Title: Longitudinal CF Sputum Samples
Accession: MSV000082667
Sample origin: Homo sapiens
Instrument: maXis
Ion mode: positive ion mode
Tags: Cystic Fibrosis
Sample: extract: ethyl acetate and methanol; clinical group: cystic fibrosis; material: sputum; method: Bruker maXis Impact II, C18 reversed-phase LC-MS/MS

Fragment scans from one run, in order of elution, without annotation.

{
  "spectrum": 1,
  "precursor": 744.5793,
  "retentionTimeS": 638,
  "mz": [93.0619, 104.1079, 127.1033, 179.1474, 184.0699, 185.0734, 186.9993, 239.1467, 253.1405, 325.1974, 385.2690, 457.1505, 559.4852, 582.5600, 603.5399, 604.5388, 605.5467, 606.5399, 683.5153, 741.5237, 741.5656, 742.5582],
  "abundance": [4, 4, 4, 3, 100, 12, 3, 4, 6, 4, 13, 4, 3, 4, 17, 8, 18, 8, 4, 6, 5, 4]
}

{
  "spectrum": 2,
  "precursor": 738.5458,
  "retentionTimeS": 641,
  "mz": [95.0772, 146.9823, 164.0078, 184.0695, 237.1094, 239.2344, 247.1657, 378.2700, 423.2748, 441.2799, 502.3257, 553.2476, 600.4944, 611.3712, 680.4464, 681.4777, 693.5036, 720.4938, 735.5128, 736.4756, 736.5579, 738.5532],
  "abundance": [5, 7, 4, 83, 6, 5, 4, 5, 5, 5, 5, 5, 5, 6, 4, 11, 5, 6, 7, 5, 8, 100]
}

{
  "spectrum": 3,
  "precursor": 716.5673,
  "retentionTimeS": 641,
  "mz": [96.0825, 165.1644, 184.0712, 235.0938, 252.2673, 253.2719, 264.2664, 265.2646, 266.2728, 272.2570, 282.2934, 506.4884, 506.5204, 518.5003, 519.4980, 520.4995, 536.5125, 537.4980, 577.5258, 578.5435, 698.5494, 714.4922],
  "abundance": [6, 7, 61, 6, 18, 7, 100, 12, 12, 8, 8, 12, 7, 30, 11, 13, 15, 9, 16, 7, 11, 8]
}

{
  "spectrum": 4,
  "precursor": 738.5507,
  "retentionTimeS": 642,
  "mz": [109.0946, 124.9946, 146.9717, 154.0986, 184.0701, 185.0736, 221.1170, 251.0819, 273.1965, 305.2032, 309.1433, 339.1963, 361.2698, 427.2354, 461.2030, 463.3714, 533.3234, 681.4823, 734.5662, 735.5015, 735.5546, 738.5439],
  "abundance": [4, 8, 3, 3, 26, 8, 3, 3, 4, 4, 5, 4, 4, 3, 4, 4, 4, 6, 3, 5, 5, 100]
}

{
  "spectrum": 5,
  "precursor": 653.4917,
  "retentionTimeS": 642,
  "mz": [139.0331, 171.1030, 177.1114, 181.1060, 253.1013, 283.1117, 323.2920, 324.3459, 329.1618, 333.2387, 419.3384, 463.3834, 467.2165, 535.3076, 651.3545, 651.4793, 653.4988],
  "abundance": [4, 6, 4, 5, 6, 5, 4, 6, 5, 4, 4, 4, 3, 6, 7, 6, 100]
}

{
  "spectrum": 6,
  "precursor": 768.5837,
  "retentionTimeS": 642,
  "mz": [107.0797, 146.9781, 164.0033, 181.9682, 184.0708, 184.1574, 254.1576, 264.2580, 339.1505, 363.2827, 441.2546, 561.5333, 605.5541, 606.5525, 625.5243, 626.5243, 627.5228, 628.5335, 629.5654, 727.4661, 766.5513, 768.5855],
  "abundance": [6, 15, 14, 5, 100, 4, 6, 4, 4, 5, 5, 4, 5, 5, 11, 6, 6, 4, 5, 9, 11, 6]
}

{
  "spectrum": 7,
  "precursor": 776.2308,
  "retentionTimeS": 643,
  "mz": [184.0723, 223.0625, 224.0610, 225.0371, 281.0497, 283.0324, 285.0075, 297.0801, 299.0595, 300.0570, 341.0185, 355.0691, 356.0695, 357.0756, 359.0276, 360.0284, 371.1006, 372.0977, 373.0800, 429.0862, 445.1231, 774.5370],
  "abundance": [48, 33, 8, 8, 15, 8, 12, 11, 59, 11, 8, 100, 36, 16, 30, 20, 39, 10, 15, 28, 14, 11]
}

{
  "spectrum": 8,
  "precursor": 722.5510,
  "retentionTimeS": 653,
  "mz": [121.0984, 123.1162, 133.0768, 135.1115, 135.1632, 137.1692, 163.0694, 181.1568, 184.0706, 337.2905, 363.2894, 364.2584, 409.3335, 452.3551, 461.2657, 477.3532, 540.4818, 541.4780, 559.5064, 607.5609, 664.4559, 722.5487],
  "abundance": [3, 2, 3, 3, 3, 2, 2, 2, 21, 3, 2, 2, 3, 2, 2, 2, 2, 3, 4, 3, 3, 100]
}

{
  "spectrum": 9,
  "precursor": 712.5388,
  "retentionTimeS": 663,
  "mz": [184.0689, 185.0745, 255.1321, 279.0972, 279.1606, 283.1189, 303.2690, 324.2938, 339.3083, 347.2373, 365.3017, 389.3567, 396.2248, 509.4982, 511.3821, 655.4702, 712.5409],
  "abundance": [14, 11, 11, 8, 13, 9, 9, 6, 8, 6, 8, 9, 6, 7, 7, 14, 100]
}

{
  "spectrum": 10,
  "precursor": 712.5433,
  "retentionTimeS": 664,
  "mz": [119.0797, 149.1302, 168.1395, 184.0652, 194.0779, 235.1288, 252.0865, 263.1564, 329.2018, 339.2933, 370.1970, 429.3858, 430.2931, 445.2938, 451.2509, 451.2936, 497.4059, 573.4771, 680.4939, 695.0530, 710.4292, 712.5443],
  "abundance": [7, 9, 6, 14, 6, 9, 6, 6, 5, 7, 6, 8, 7, 6, 8, 9, 8, 6, 6, 7, 7, 100]
}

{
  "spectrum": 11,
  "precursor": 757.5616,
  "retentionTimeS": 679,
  "mz": [146.9778, 147.9828, 151.1206, 184.0700, 294.3162, 339.2863, 362.3344, 365.3030, 366.2990, 392.2939, 417.2710, 551.5129, 571.4673, 572.4641, 573.5019, 613.5552, 656.5890, 665.4827, 695.4478, 697.4719, 754.5438, 757.5550],
  "abundance": [20, 8, 5, 100, 6, 12, 5, 6, 5, 6, 6, 7, 18, 8, 8, 7, 5, 5, 5, 12, 10, 8]
}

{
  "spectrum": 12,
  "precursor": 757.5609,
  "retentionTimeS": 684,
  "mz": [123.0414, 135.1088, 146.9795, 184.0706, 191.1733, 337.1557, 337.2729, 363.3086, 376.2144, 394.2865, 495.2194, 571.4595, 572.4824, 573.4866, 575.4954, 614.5342, 695.4749, 697.4739, 698.5092, 754.5363, 755.5297, 757.5512],
  "abundance": [4, 5, 18, 100, 6, 4, 9, 5, 5, 6, 5, 6, 6, 9, 7, 4, 11, 17, 4, 18, 8, 16]
}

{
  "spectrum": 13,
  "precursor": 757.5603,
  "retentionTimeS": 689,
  "mz": [95.0816, 109.0926, 146.9795, 164.9887, 179.0652, 184.0716, 362.2782, 392.2817, 551.4962, 571.4550, 572.4881, 573.4883, 574.4860, 616.5647, 695.4763, 696.4867, 697.4814, 698.4847, 711.5175, 754.5297, 755.5270, 757.5615],
  "abundance": [3, 5, 6, 4, 3, 100, 4, 5, 6, 4, 3, 11, 6, 3, 6, 3, 14, 6, 4, 12, 6, 7]
}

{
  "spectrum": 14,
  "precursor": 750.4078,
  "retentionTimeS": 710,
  "mz": [120.9637, 184.0731, 361.2818, 385.2732, 392.2949, 571.4655, 589.5638, 709.3793, 710.3856, 711.3820, 712.3843, 713.3897, 748.5218],
  "abundance": [3, 6, 4, 4, 4, 3, 3, 100, 48, 56, 22, 4, 3]
}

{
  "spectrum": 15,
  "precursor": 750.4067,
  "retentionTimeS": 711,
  "mz": [184.0712, 361.2725, 392.2932, 709.3803, 710.3873, 711.3782, 712.3855],
  "abundance": [5, 4, 3, 100, 36, 49, 12]
}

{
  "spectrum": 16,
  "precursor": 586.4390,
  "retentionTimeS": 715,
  "mz": [111.0366, 145.0936, 159.1131, 164.1500, 211.1241, 224.0946, 282.1575, 306.1206, 310.1511, 313.1583, 362.1933, 389.2232, 418.2486, 419.2515, 420.2565, 474.3167, 475.3190, 476.3244, 530.2562, 530.3771, 531.3821, 586.4405],
  "abundance": [3, 4, 3, 3, 3, 3, 4, 5, 3, 3, 8, 3, 8, 6, 6, 100, 11, 3, 4, 29, 8, 8]
}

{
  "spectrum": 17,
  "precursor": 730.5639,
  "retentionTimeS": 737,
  "mz": [133.0943, 146.9763, 184.0698, 185.0695, 189.1207, 228.0601, 259.1223, 295.1438, 313.1589, 339.2849, 388.2834, 392.2804, 529.4958, 545.4544, 615.4981, 669.4385, 669.5063, 728.5031],
  "abundance": [3, 6, 100, 9, 3, 4, 5, 5, 3, 11, 4, 4, 3, 5, 3, 7, 3, 5]
}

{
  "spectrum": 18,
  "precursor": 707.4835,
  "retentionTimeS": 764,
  "mz": [184.0692, 185.0748, 192.1511, 275.1554, 283.1365, 303.1428, 311.1851, 335.2213, 336.2177, 343.1535, 374.1938, 417.2903, 443.2247, 479.3200, 499.3095, 505.1068, 637.5629, 639.4933, 640.4944, 641.4963, 705.2919, 705.5792],
  "abundance": [36, 10, 7, 6, 7, 6, 5, 6, 7, 8, 5, 5, 5, 6, 5, 6, 6, 100, 28, 12, 5, 5]
}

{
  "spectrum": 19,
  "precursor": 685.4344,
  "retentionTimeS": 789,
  "mz": [165.1566, 184.0685, 185.0728, 213.0464, 215.0863, 216.1356, 237.1077, 261.1358, 317.1407, 331.2066, 497.2721, 503.3651, 528.4520, 553.3300, 683.4226, 685.4291],
  "abundance": [4, 6, 5, 5, 6, 10, 8, 5, 7, 5, 5, 5, 5, 5, 5, 100]
}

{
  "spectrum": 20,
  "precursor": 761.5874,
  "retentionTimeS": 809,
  "mz": [120.0791, 168.0682, 184.0710, 185.0728, 319.1735, 340.7028, 381.2349, 402.7320, 534.8440, 577.5093, 595.8109, 608.8279, 618.5790, 654.3704, 687.3012, 687.9848, 698.7715, 713.9652, 735.5629, 754.3183, 758.5687, 761.5826],
  "abundance": [11, 11, 100, 20, 11, 14, 11, 13, 11, 45, 10, 10, 13, 11, 12, 14, 11, 11, 11, 11, 38, 21]
}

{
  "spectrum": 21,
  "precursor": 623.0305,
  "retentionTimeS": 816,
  "mz": [168.9893, 209.9819, 214.9110, 239.0429, 304.1599, 311.9677, 312.1516, 353.9558, 355.9084, 371.9658, 393.9763, 395.3141, 399.9344, 455.9885, 456.7888, 457.9785, 475.9941, 477.9901, 540.0035, 540.0685, 558.0095, 623.0290],
  "abundance": [11, 10, 11, 13, 10, 11, 14, 16, 10, 15, 17, 11, 12, 29, 11, 10, 15, 40, 76, 11, 24, 100]
}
